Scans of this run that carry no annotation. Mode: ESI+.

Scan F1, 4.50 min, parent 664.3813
622.0283 125
587.3511 145
488.2815 219
471.2569 112
413.2392 250
385.2437 220
374.2362 161
328.1603 105
300.1550 330
284.1972 294
229.0937 227
227.1747 545
216.0990 126
200.1840 221
199.1794 999
187.0713 185
171.1121 175
129.1013 119

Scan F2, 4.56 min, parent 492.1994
418.1586 328
417.1689 316
345.1475 284
286.0820 289
285.0767 350
261.1291 277
243.1268 394
242.1190 401
226.1090 287
217.0848 309
185.1142 328
183.1459 282
179.0479 999
168.1122 326
167.1062 673
162.0189 450
149.0942 314
116.0159 389

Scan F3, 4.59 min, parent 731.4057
731.4013 999
619.3364 165
618.3249 274
601.2929 296
600.3146 268
583.2482 153
505.2686 157
376.1967 152
359.1685 286
312.1570 153
262.1169 151
245.1305 260
243.1305 211
230.1207 155
218.1334 157
217.1346 181
211.1425 166
129.1023 324

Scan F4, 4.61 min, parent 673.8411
531.2360 108
503.2494 99
486.2251 113
451.1874 117
444.2039 107
399.1871 117
357.1699 139
330.1665 109
298.1389 126
244.0875 114
243.1322 156
242.1482 101
229.1184 139
217.0842 132
201.1231 692
198.0853 109
174.1325 205
173.1276 999

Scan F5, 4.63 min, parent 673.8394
513.2348 187
400.1439 305
357.1735 205
339.1685 325
330.1593 223
284.1296 218
271.0611 236
244.0901 184
243.1185 386
242.1496 251
226.1163 251
213.0778 185
201.1227 636
198.0889 227
174.1304 220
173.1272 999
129.1010 413
120.0825 465

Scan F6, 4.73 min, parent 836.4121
786.4352 234
544.2391 236
526.1522 229
514.2612 270
510.9927 245
342.2163 234
341.2209 411
317.1844 243
242.1490 999
231.1736 241
229.1353 209
226.1180 338
217.1275 209
199.1425 272
172.0630 209
171.1484 352
159.0761 313
131.1182 331

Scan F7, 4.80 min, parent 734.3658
734.3646 172
731.3673 140
676.8086 144
644.0095 293
484.2281 130
300.1914 438
283.1841 140
282.1802 999
243.1333 314
243.1077 240
242.1490 232
201.1216 147
199.1820 174
187.1061 391
173.1298 341
169.0954 138
159.1113 440
120.0822 163

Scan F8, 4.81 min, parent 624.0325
624.0320 24
622.0287 999
558.0170 37
541.0059 22
540.0042 122
478.9857 14
477.9884 50
475.9936 32
455.9881 32
415.9709 23
413.9792 14
393.9696 32
353.9538 13
351.9603 13
331.9532 17
289.9399 11

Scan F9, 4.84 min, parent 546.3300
427.2730 141
417.7211 150
312.1467 143
302.1234 197
301.0667 271
280.1656 139
267.1488 139
260.2022 200
255.0494 164
201.1185 173
198.1264 197
158.0955 164
157.0960 163
155.0818 161
130.0926 141
129.1004 999
120.0786 325
110.0675 182

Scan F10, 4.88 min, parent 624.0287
624.0317 24
622.0286 999
558.0153 44
541.0056 18
540.0060 124
477.9886 52
475.9932 26
455.9841 31
415.9748 20
413.9773 20
393.9685 29
351.9610 11
331.9537 11

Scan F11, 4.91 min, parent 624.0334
624.0307 23
622.0286 999
558.0128 42
541.0073 14
540.0051 140
477.9890 56
475.9919 35
455.9883 25
415.9698 18
413.9756 21
393.9695 26
373.9630 12
351.9616 11
331.9497 19
291.9402 10

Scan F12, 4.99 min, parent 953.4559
951.4495 168
950.5001 139
693.2214 150
495.2351 153
464.2758 144
387.1990 163
351.2033 293
341.1636 143
327.1720 221
227.1021 164
226.1181 193
216.1477 161
215.1387 999
195.1071 140
185.0923 167
183.1522 143
173.0936 174
129.1052 139

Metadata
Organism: Mus musculus
Instrument: maXis
Preparation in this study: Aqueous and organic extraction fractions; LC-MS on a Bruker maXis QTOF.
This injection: extract: aqueous
Data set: Mouse dataset
